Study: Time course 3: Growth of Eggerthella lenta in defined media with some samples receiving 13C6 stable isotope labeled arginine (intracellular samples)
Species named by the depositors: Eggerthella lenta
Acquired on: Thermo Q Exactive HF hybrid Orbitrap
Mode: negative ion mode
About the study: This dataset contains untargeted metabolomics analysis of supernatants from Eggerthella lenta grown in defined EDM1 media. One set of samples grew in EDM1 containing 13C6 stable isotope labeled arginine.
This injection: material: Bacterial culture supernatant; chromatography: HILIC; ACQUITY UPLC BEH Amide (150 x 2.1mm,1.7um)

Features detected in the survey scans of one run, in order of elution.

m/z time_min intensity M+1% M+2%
345.8832 7.16 1.6e4 - -
356.8311 7.16 1.0e4 - -
98.9213 7.16 1.0e4 - -
115.9298 7.17 2.7e4 - -
148.9391 7.17 1.9e4 - -
144.9125 7.17 1.9e4 - -
128.0376 7.17 1.7e4 - -
434.8085 7.17 1.6e4 - -
190.9234 7.17 1.2e4 - -
228.8538 7.17 1.1e4 - -
78.9591 7.17 9.0e3 - -
159.9193 7.18 1.1e4 - -
89.9411 7.18 1.0e4 - -
364.9447 7.18 9.4e3 - -
186.1137 7.18 8.2e3 - -
98.9574 7.18 8.0e3 - -
115.9264 7.21 8.3e4 - -
144.9315 7.21 6.0e4 - -
144.9345 7.21 2.2e4 - -
394.7564 7.21 2.1e4 35 -
336.9130 7.21 1.7e4 - -
231.9387 7.21 1.5e4 - -
296.8291 7.21 1.4e4 - -
246.8473 7.21 1.2e4 - -
101.2198 7.21 1.1e4 - -
256.8935 7.21 1.0e4 - -
102.9379 7.22 6.2e4 - -
363.9438 7.22 3.5e4 - -
196.8947 7.22 2.9e4 - -
115.9283 7.22 2.9e4 - -
134.9242 7.22 1.5e4 - -
265.9560 7.22 1.3e4 - -
63.9926 7.22 1.2e4 - -
212.1325 7.22 8.5e3 - -
100.9297 7.23 4.6e4 - -
116.8985 7.23 1.6e4 - -
216.8766 7.23 1.4e4 - -
100.9297 7.24 6.2e4 - -
408.8239 7.24 1.2e4 - -
256.8465 7.25 5.0e4 - -
